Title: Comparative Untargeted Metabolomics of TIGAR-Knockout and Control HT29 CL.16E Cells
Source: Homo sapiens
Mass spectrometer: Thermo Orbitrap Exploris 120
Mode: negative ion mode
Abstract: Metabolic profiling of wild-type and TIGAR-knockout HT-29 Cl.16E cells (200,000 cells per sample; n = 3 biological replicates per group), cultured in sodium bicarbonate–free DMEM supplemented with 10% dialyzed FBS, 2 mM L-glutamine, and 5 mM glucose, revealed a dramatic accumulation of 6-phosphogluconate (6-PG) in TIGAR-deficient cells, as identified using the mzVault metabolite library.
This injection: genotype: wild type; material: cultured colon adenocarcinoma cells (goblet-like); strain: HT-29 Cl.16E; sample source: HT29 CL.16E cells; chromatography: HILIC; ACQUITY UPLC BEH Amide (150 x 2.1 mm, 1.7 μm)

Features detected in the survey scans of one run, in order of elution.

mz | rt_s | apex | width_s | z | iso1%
623.946 | 361 | 5.2e5 | 4 | - | -
570.964 | 361 | 5.1e6 | 4 | 1 | 24
410.914 | 361 | 3.7e6 | 4 | 1 | 15
264.474 | 361 | 3.2e6 | 4 | - | -
164.955 | 361 | 2.8e6 | 5 | - | -
312.464 | 361 | 1.4e6 | 4 | 2 | 28
558.911 | 361 | 8.7e5 | 3 | - | -
792.441 | 361 | 8.7e5 | 2 | 2 | 76
543.934 | 361 | 8.1e5 | 3 | - | -
1034.953 | 361 | 8.0e5 | 2 | 1 | 36
841.430 | 361 | 6.6e5 | 2 | 1 | 72
466.002 | 361 | 5.8e5 | 4 | - | -
587.937 | 361 | 5.7e5 | 3 | 2 | 53
528.458 | 362 | 4.3e6 | 3 | 1 | 32
284.978 | 362 | 2.7e6 | 4 | 2 | 19
112.961 | 362 | 2.1e6 | 4 | - | -
549.940 | 362 | 2.1e6 | 3 | 1 | 21
781.456 | 362 | 1.7e6 | 3 | 2 | 81
573.963 | 362 | 1.4e6 | 4 | 1 | 24
647.917 | 362 | 1.2e6 | 4 | 1 | 28
587.979 | 362 | 5.3e5 | 3 | 1 | 28
841.930 | 362 | 4.9e5 | 3 | - | -
374.846 | 363 | 5.3e5 | 2 | - | -
196.895 | 363 | 1.3e6 | 2 | - | -
809.001 | 364 | 1.5e6 | 2 | 1 | 33
122.985 | 364 | 9.0e5 | 1 | - | -
787.031 | 364 | 5.3e5 | 2 | - | -
689.054 | 364 | 3.9e6 | 3 | 1 | 17
561.079 | 364 | 6.3e5 | 7 | 1 | 15
894.090 | 365 | 2.3e6 | 3 | 1 | 45
872.120 | 365 | 1.4e6 | 3 | 1 | 29
710.156 | 365 | 5.0e5 | 2 | 1 | 40
992.066 | 365 | 4.9e5 | 3 | - | -
95.962 | 365 | 1.5e6 | 5 | - | -
278.047 | 365 | 1.2e6 | 5 | - | -
744.145 | 365 | 7.0e5 | 6 | 1 | 25
302.083 | 365 | 6.9e5 | 6 | - | -
489.117 | 365 | 6.8e5 | 4 | - | -
801.689 | 365 | 5.0e5 | 2 | 2 | 52
731.257 | 365 | 4.4e6 | 4 | 1 | 24
122.985 | 365 | 2.9e6 | 2 | - | -
445.091 | 365 | 2.6e6 | 4 | 1 | 12
306.052 | 365 | 2.2e6 | 4 | 1 | 10
228.064 | 365 | 1.4e6 | 5 | 1 | 12
173.009 | 365 | 1.1e6 | 2 | - | -
1012.299 | 365 | 6.4e5 | 4 | - | -
914.323 | 365 | 1.0e6 | 3 | 1 | 37
827.245 | 365 | 5.9e5 | 3 | - | -
594.196 | 365 | 5.3e5 | 3 | - | -
646.168 | 366 | 4.4e6 | 5 | 1 | 16
829.234 | 366 | 2.0e6 | 4 | - | -
112.961 | 366 | 1.8e6 | 4 | - | -
365.124 | 366 | 1.7e6 | 4 | 1 | 12
427.125 | 366 | 1.4e6 | 4 | 1 | 14
461.112 | 366 | 9.6e5 | 4 | - | -
123.993 | 366 | 8.0e5 | 5 | - | -
644.179 | 366 | 7.3e5 | 4 | - | -
152.012 | 366 | 6.6e5 | 5 | - | -
463.101 | 366 | 2.5e6 | 6 | - | -
198.033 | 366 | 1.3e6 | 5 | - | -
133.014 | 366 | 1.1e6 | 6 | - | -
225.065 | 366 | 4.0e6 | 4 | - | -
387.117 | 366 | 2.9e6 | 4 | 1 | 13
591.197 | 366 | 2.4e6 | 4 | - | -
774.263 | 366 | 9.3e5 | 4 | 1 | 22
98.974 | 367 | 7.0e5 | 3 | - | -
112.961 | 367 | 1.7e6 | 2 | - | -
164.955 | 368 | 2.6e6 | 4 | - | -
321.088 | 368 | 5.8e5 | 5 | 1 | 16
306.077 | 368 | 8.0e5 | 6 | - | -
194.906 | 368 | 5.2e5 | 2 | - | -
618.097 | 369 | 5.9e5 | 3 | 1 | 17
174.947 | 369 | 2.5e6 | 5 | - | -
112.961 | 369 | 1.9e6 | 4 | - | -
194.946 | 369 | 1.3e6 | 5 | - | -
95.980 | 370 | 9.9e5 | 8 | - | -
656.043 | 370 | 4.8e5 | 3 | 1 | 24
111.020 | 370 | 2.5e6 | 1 | - | -
678.012 | 370 | 1.1e6 | 3 | 1 | 32
393.010 | 370 | 6.5e5 | 3 | - | -
246.970 | 370 | 6.4e5 | 4 | 2 | 27
494.946 | 370 | 3.3e6 | 4 | 1 | 19
414.980 | 370 | 6.3e5 | 4 | - | -
164.955 | 370 | 2.7e6 | 3 | - | -
871.062 | 370 | 6.6e5 | 2 | 1 | 38
472.977 | 371 | 3.6e6 | 4 | 1 | 10
666.027 | 371 | 2.3e6 | 3 | 1 | 20
521.983 | 371 | 6.7e5 | 5 | - | -
111.020 | 371 | 4.5e6 | 3 | 1 | 4
687.996 | 371 | 4.2e6 | 3 | 1 | 29
392.903 | 371 | 4.1e6 | 4 | - | -
402.995 | 371 | 3.7e6 | 4 | 1 | 10
602.908 | 371 | 2.5e6 | 4 | 1 | 22
506.927 | 371 | 2.0e6 | 4 | 1 | 13
410.914 | 371 | 1.6e6 | 4 | 1 | 14
523.943 | 371 | 5.0e5 | 4 | - | -
493.946 | 371 | 2.1e6 | 3 | 2 | 31
252.960 | 371 | 1.0e6 | 4 | - | -
182.967 | 371 | 9.2e5 | 1 | - | -
785.973 | 371 | 7.7e5 | 3 | - | -
526.913 | 371 | 6.8e5 | 5 | 1 | 24
505.431 | 371 | 5.9e5 | 3 | 1 | 34
547.936 | 371 | 1.6e6 | 4 | 1 | 19
273.465 | 371 | 1.5e6 | 3 | 2 | 19
505.932 | 372 | 3.6e6 | 4 | - | -
522.941 | 372 | 2.5e6 | 4 | - | -
542.928 | 372 | 1.6e6 | 3 | 1 | 12
300.950 | 372 | 1.5e6 | 3 | - | -
393.904 | 372 | 5.0e5 | 4 | 1 | 25
525.942 | 372 | 1.6e6 | 5 | 1 | 19
185.965 | 372 | 6.2e5 | 94 | - | -
154.975 | 373 | 1.7e6 | 5 | - | -
524.958 | 373 | 1.2e6 | 5 | 1 | 18
520.999 | 373 | 1.1e6 | 4 | - | -
542.969 | 373 | 2.0e6 | 5 | - | -
256.902 | 373 | 5.9e5 | 4 | - | -
502.989 | 373 | 1.9e6 | 4 | 1 | 13
503.973 | 373 | 1.8e6 | 4 | 1 | 13
135.945 | 373 | 6.7e5 | 2 | - | -
164.955 | 374 | 2.7e6 | 1 | - | -
194.946 | 374 | 1.7e6 | 2 | - | -
200.030 | 374 | 5.2e5 | 65 | - | -
543.971 | 374 | 5.1e5 | 4 | - | -
111.009 | 374 | 5.2e6 | 2 | - | -
306.040 | 374 | 9.7e5 | 37 | - | -
174.947 | 374 | 4.6e6 | 3 | - | -
154.975 | 374 | 2.2e6 | 4 | - | -
164.955 | 375 | 2.7e6 | 10 | 1 | 5
176.936 | 375 | 2.1e6 | 5 | - | -
372.960 | 375 | 7.3e5 | 5 | - | -
609.082 | 375 | 1.1e6 | 26 | - | -
443.140 | 375 | 1.0e6 | 5 | 1 | 22
394.930 | 375 | 5.9e5 | 5 | - | -
425.130 | 375 | 4.8e5 | 4 | 1 | 17
198.033 | 376 | 1.6e6 | 7 | - | -
88.040 | 376 | 8.9e5 | 32 | - | -
118.952 | 376 | 8.7e5 | 1 | - | -
136.962 | 376 | 8.1e5 | 1 | - | -
198.918 | 376 | 6.1e5 | 3 | - | -
216.928 | 376 | 5.2e5 | 6 | - | -
95.980 | 376 | 1.2e6 | 5 | - | -
196.895 | 376 | 3.1e6 | 3 | - | -
96.960 | 377 | 2.2e6 | 4 | - | -
174.937 | 377 | 5.8e5 | 19 | - | -
194.946 | 378 | 1.3e6 | 2 | - | -
96.960 | 378 | 2.2e6 | 1 | - | -
334.880 | 378 | 7.5e5 | 15 | - | -
501.931 | 378 | 1.1e6 | 4 | 1 | 23
497.972 | 378 | 6.7e5 | 5 | - | -
158.925 | 378 | 6.0e5 | 6 | - | -
236.903 | 379 | 4.9e6 | 24 | - | -
254.913 | 379 | 3.9e6 | 22 | - | -
298.913 | 379 | 3.2e6 | 4 | - | -
112.961 | 379 | 1.6e6 | 1 | - | -
479.961 | 379 | 1.4e6 | 4 | 1 | 12
338.988 | 379 | 1.4e6 | 35 | - | -
480.945 | 379 | 1.3e6 | 3 | 1 | 12
502.915 | 379 | 9.6e5 | 4 | 1 | 15
320.882 | 379 | 8.4e5 | 6 | 1 | 13
296.882 | 379 | 7.8e5 | 5 | - | -
256.902 | 379 | 6.0e5 | 4 | - | -
519.942 | 379 | 1.4e6 | 4 | 1 | 21
481.977 | 380 | 3.3e6 | 4 | 1 | 10
251.470 | 380 | 1.9e6 | 4 | 2 | 17
503.947 | 380 | 1.6e6 | 4 | 1 | 19
112.961 | 380 | 1.6e6 | 2 | - | -
196.895 | 381 | 3.0e6 | 3 | - | -
272.973 | 381 | 7.1e5 | 3 | - | -
300.458 | 381 | 5.2e5 | 3 | 2 | 24
601.923 | 381 | 4.7e5 | 3 | - | -
546.952 | 381 | 5.6e5 | 4 | - | -
96.960 | 381 | 2.3e6 | 2 | - | -
136.965 | 382 | 4.4e6 | 1 | 1 | 3
216.957 | 382 | 5.4e5 | 33 | - | -
133.014 | 382 | 7.7e5 | 14 | - | -
198.983 | 382 | 5.4e5 | 12 | - | -
336.877 | 383 | 5.6e5 | 5 | - | -
136.965 | 383 | 5.1e6 | 6 | 1 | 3
176.936 | 383 | 2.4e6 | 14 | - | -
135.945 | 383 | 1.9e6 | 1 | - | -
96.960 | 383 | 2.1e6 | 1 | - | -
112.961 | 383 | 1.7e6 | 2 | - | -
338.916 | 383 | 4.8e5 | 18 | - | -
154.975 | 384 | 2.4e6 | 5 | - | -
214.942 | 384 | 2.0e6 | 32 | - | -
232.952 | 384 | 1.4e6 | 33 | - | -
352.849 | 384 | 6.7e5 | 29 | 1 | 28
434.813 | 384 | 5.6e5 | 16 | 1 | 25
392.857 | 384 | 4.8e5 | 21 | - | -
274.872 | 384 | 2.6e6 | 32 | - | -
374.846 | 384 | 2.0e6 | 20 | 1 | 18
325.184 | 384 | 9.0e5 | 45 | - | -
166.975 | 384 | 5.1e5 | 33 | - | -
314.880 | 384 | 3.5e6 | 20 | - | -
196.895 | 384 | 2.9e6 | 4 | - | -
296.870 | 384 | 2.7e6 | 18 | - | -
96.960 | 384 | 2.1e6 | 4 | - | -
116.929 | 384 | 1.7e6 | 12 | - | -
172.958 | 384 | 1.7e6 | 13 | - | -
310.930 | 384 | 9.8e5 | 40 | - | -
156.936 | 384 | 6.2e5 | 40 | - | -
178.884 | 384 | 5.6e5 | 28 | - | -
290.968 | 384 | 5.3e5 | 24 | - | -
164.955 | 384 | 2.6e6 | 2 | - | -
328.924 | 385 | 5.4e5 | 5 | - | -
77.970 | 385 | 5.1e5 | 43 | - | -
95.980 | 386 | 1.2e6 | 6 | - | -
112.961 | 387 | 1.7e6 | 2 | - | -
164.955 | 387 | 2.6e6 | 2 | - | -
194.946 | 387 | 1.2e6 | 3 | - | -
196.895 | 387 | 2.8e6 | 2 | - | -
95.980 | 387 | 1.2e6 | 4 | - | -
479.961 | 387 | 5.5e5 | 5 | - | -
96.960 | 388 | 1.9e6 | 16 | - | -
164.955 | 389 | 2.8e6 | 1 | - | -
154.975 | 389 | 2.1e6 | 1 | - | -
112.961 | 389 | 1.7e6 | 5 | - | -
172.958 | 390 | 1.8e6 | 2 | - | -
173.009 | 390 | 1.1e6 | 25 | - | -
339.199 | 390 | 1.2e6 | 53 | 1 | 22
192.911 | 390 | 8.3e5 | 17 | - | -
172.958 | 392 | 2.0e6 | 2 | - | -
111.009 | 392 | 6.0e6 | 7 | - | -
164.955 | 392 | 3.0e6 | 6 | - | -
95.980 | 392 | 1.3e6 | 2 | - | -
136.965 | 392 | 1.7e6 | 8 | - | -
173.009 | 392 | 1.0e6 | 6 | - | -
116.929 | 393 | 1.8e6 | 7 | - | -
175.947 | 393 | 6.9e5 | 28 | - | -
95.980 | 393 | 1.2e6 | 2 | - | -
196.994 | 393 | 9.1e5 | 20 | - | -
183.967 | 394 | 1.6e6 | 73 | 1 | 9
172.958 | 395 | 2.2e6 | 3 | - | -
196.994 | 395 | 9.5e5 | 2 | - | -
192.911 | 395 | 8.8e5 | 8 | - | -
176.895 | 397 | 7.9e5 | 20 | - | -
196.895 | 397 | 2.1e6 | 1 | - | -
236.910 | 398 | 1.4e6 | 37 | - | -
112.052 | 399 | 1.9e6 | 41 | - | -
137.941 | 399 | 8.4e5 | 42 | - | -
176.936 | 399 | 1.0e6 | 2 | - | -
182.967 | 399 | 7.1e5 | 1 | - | -
372.857 | 400 | 2.0e6 | 38 | - | -
111.009 | 400 | 5.9e6 | 3 | - | -
173.009 | 400 | 1.1e6 | 11 | - | -
196.994 | 400 | 1.1e6 | 5 | - | -
198.983 | 400 | 6.7e5 | 17 | - | -
390.868 | 401 | 1.4e6 | 37 | - | -
408.879 | 401 | 5.2e5 | 34 | - | -
196.895 | 401 | 2.1e6 | 5 | - | -
176.936 | 401 | 1.1e6 | 2 | - | -
112.961 | 401 | 1.8e6 | 2 | - | -
133.014 | 401 | 8.0e5 | 14 | - | -
136.965 | 402 | 9.4e5 | 12 | - | -
176.936 | 403 | 1.0e6 | 4 | - | -
252.924 | 403 | 4.7e6 | 39 | - | -
605.194 | 403 | 8.7e5 | 4 | 1 | 27
198.983 | 403 | 7.2e5 | 14 | - | -
253.924 | 403 | 5.6e5 | 34 | - | -
176.895 | 403 | 6.5e5 | 8 | - | -
112.961 | 403 | 1.8e6 | 6 | - | -
336.928 | 403 | 7.5e5 | 29 | - | -
182.968 | 403 | 5.6e5 | 3 | - | -
330.902 | 404 | 1.6e6 | 37 | - | -
313.891 | 404 | 1.1e6 | 38 | - | -
373.857 | 404 | 4.7e5 | 33 | - | -
295.880 | 404 | 7.4e5 | 35 | - | -
294.881 | 404 | 4.3e6 | 38 | - | -
111.009 | 405 | 5.5e6 | 3 | - | -
154.947 | 405 | 3.4e6 | 19 | - | -
116.929 | 405 | 2.1e6 | 12 | - | -
192.911 | 405 | 8.7e5 | 6 | - | -
196.994 | 406 | 1.2e6 | 5 | - | -
176.936 | 406 | 7.5e5 | 13 | - | -
154.975 | 407 | 1.7e6 | 2 | - | -
154.947 | 407 | 3.7e6 | 2 | - | -
196.994 | 407 | 1.2e6 | 2 | - | -
133.014 | 407 | 9.1e5 | 6 | - | -
96.960 | 407 | 6.5e5 | 1 | - | -
235.913 | 408 | 2.1e6 | 39 | - | -
196.994 | 408 | 1.4e6 | 1 | - | -
182.967 | 408 | 5.9e5 | 1 | - | -
154.062 | 408 | 5.6e5 | 5 | - | -
198.033 | 409 | 9.5e5 | 4 | - | -
236.953 | 409 | 6.1e5 | 51 | - | -
111.009 | 409 | 5.1e6 | 2 | - | -
154.947 | 409 | 4.3e6 | 2 | - | -
95.980 | 409 | 1.4e6 | 15 | - | -
314.888 | 409 | 6.6e5 | 34 | - | -
258.950 | 410 | 1.8e6 | 41 | - | -
196.895 | 410 | 1.6e6 | 9 | - | -
116.929 | 410 | 2.5e6 | 8 | - | -
196.994 | 410 | 1.4e6 | 2 | - | -
176.895 | 410 | 7.4e5 | 7 | - | -
304.061 | 411 | 2.1e6 | 47 | - | -
198.033 | 411 | 1.0e6 | 8 | - | -
179.056 | 411 | 5.3e5 | 37 | - | -
192.911 | 411 | 9.8e5 | 4 | - | -
154.975 | 411 | 1.4e6 | 11 | - | -
133.014 | 411 | 9.4e5 | 6 | - | -
112.961 | 411 | 1.8e6 | 5 | - | -
88.988 | 411 | 5.7e5 | 40 | - | -
135.945 | 412 | 1.7e6 | 3 | - | -
196.994 | 412 | 1.3e6 | 1 | - | -
192.911 | 412 | 9.2e5 | 1 | - | -
154.062 | 412 | 8.3e5 | 1 | - | -
111.009 | 413 | 5.2e6 | 2 | - | -
154.947 | 413 | 4.4e6 | 4 | - | -
214.942 | 413 | 9.0e5 | 2 | - | -
111.009 | 413 | 5.3e6 | 1 | - | -
195.906 | 414 | 2.7e6 | 50 | - | -
196.994 | 414 | 1.4e6 | 2 | - | -
134.047 | 414 | 6.3e5 | 1 | - | -
112.961 | 414 | 1.6e6 | 2 | - | -
214.942 | 414 | 6.8e5 | 2 | - | -
111.009 | 416 | 4.9e6 | 1 | - | -
164.955 | 416 | 2.9e6 | 19 | - | -
196.994 | 416 | 1.6e6 | 3 | - | -
133.014 | 417 | 8.5e5 | 15 | - | -
154.062 | 417 | 1.2e6 | 5 | - | -
196.994 | 419 | 1.9e6 | 2 | - | -
155.947 | 419 | 7.3e5 | 14 | - | -
154.947 | 419 | 5.7e6 | 5 | - | -
172.958 | 419 | 5.0e6 | 5 | - | -
116.929 | 419 | 2.4e6 | 4 | - | -
112.961 | 419 | 1.9e6 | 6 | - | -
134.047 | 419 | 5.5e5 | 5 | - | -
96.970 | 420 | 5.5e6 | 3 | - | -
153.067 | 420 | 1.3e6 | 5 | 1 | 10
174.947 | 421 | 5.0e6 | 9 | - | -
116.929 | 421 | 2.5e6 | 2 | - | -
96.977 | 421 | 1.1e6 | 43 | - | -
192.911 | 421 | 8.9e5 | 4 | - | -
89.024 | 421 | 6.7e5 | 6 | - | -
164.955 | 421 | 2.8e6 | 2 | - | -
112.961 | 421 | 1.9e6 | 3 | - | -
198.033 | 421 | 1.0e6 | 5 | - | -
155.947 | 421 | 7.9e5 | 2 | - | -
154.062 | 422 | 1.5e6 | 2 | - | -
196.994 | 422 | 2.3e6 | 3 | - | -
112.961 | 423 | 1.8e6 | 1 | - | -
154.062 | 423 | 1.7e6 | 4 | - | -
198.033 | 423 | 8.9e5 | 3 | - | -
78.959 | 423 | 4.6e6 | 4 | - | -
306.077 | 423 | 9.3e5 | 27 | - | -
178.984 | 423 | 7.2e5 | 16 | - | -
176.895 | 423 | 6.7e5 | 4 | - | -
192.911 | 424 | 7.8e5 | 6 | - | -
96.970 | 425 | 5.1e6 | 7 | - | -
135.945 | 425 | 1.1e6 | 5 | - | -
273.883 | 426 | 5.9e5 | 50 | - | -
208.935 | 426 | 5.8e5 | 12 | - | -
78.959 | 426 | 4.3e6 | 3 | - | -
111.009 | 426 | 2.8e6 | 3 | - | -
334.939 | 426 | 5.4e5 | 15 | - | -
112.961 | 427 | 1.8e6 | 4 | - | -
310.902 | 427 | 5.6e5 | 11 | - | -
292.892 | 427 | 1.7e6 | 21 | - | -
350.860 | 427 | 4.8e5 | 16 | 1 | 30
89.024 | 427 | 6.4e5 | 16 | - | -
95.980 | 428 | 1.6e6 | 25 | - | -
116.929 | 428 | 2.3e6 | 4 | - | -
256.961 | 428 | 7.9e5 | 15 | - | -
370.868 | 428 | 5.6e5 | 12 | - | -
286.912 | 428 | 4.7e5 | 7 | - | -
272.883 | 428 | 2.6e6 | 54 | - | -
233.924 | 429 | 5.9e5 | 12 | - | -
232.925 | 429 | 3.6e6 | 13 | - | -
155.947 | 429 | 9.9e5 | 9 | - | -
173.957 | 429 | 8.5e5 | 14 | 1 | 19
156.944 | 429 | 7.4e5 | 12 | - | -
174.955 | 429 | 6.2e5 | 13 | - | -
196.994 | 429 | 3.5e6 | 9 | 1 | 3
198.033 | 429 | 9.2e5 | 5 | - | -
166.984 | 429 | 7.6e5 | 13 | - | -
77.970 | 429 | 6.6e5 | 47 | - | -
112.961 | 430 | 1.7e6 | 2 | - | -
178.984 | 430 | 1.2e6 | 5 | - | -
116.960 | 430 | 7.6e5 | 1 | - | -
221.031 | 430 | 1.4e6 | 3 | 1 | 10
154.915 | 431 | 8.8e5 | 1 | - | -
154.062 | 431 | 2.6e6 | 8 | 1 | 9
112.961 | 431 | 1.7e6 | 1 | - | -
134.047 | 431 | 6.4e5 | 9 | - | -
198.033 | 431 | 8.2e5 | 2 | - | -
114.958 | 432 | 6.1e5 | 12 | - | -
112.961 | 432 | 1.7e6 | 2 | - | -
160.949 | 432 | 8.4e5 | 2 | - | -
139.976 | 432 | 4.8e5 | 2 | - | -
198.033 | 433 | 7.9e5 | 1 | - | -
172.958 | 433 | 1.4e6 | 4 | 1 | 5
116.960 | 433 | 4.5e6 | 2 | - | -
139.976 | 433 | 6.3e5 | 1 | - | -
96.970 | 433 | 2.2e6 | 5 | - | -
112.961 | 434 | 1.8e6 | 1 | - | -
134.047 | 434 | 6.2e5 | 22 | 1 | 9
72.970 | 434 | 4.0e6 | 3 | - | -
112.961 | 434 | 1.5e6 | 2 | - | -
160.949 | 435 | 1.7e6 | 3 | - | -
153.067 | 436 | 5.8e5 | 6 | - | -
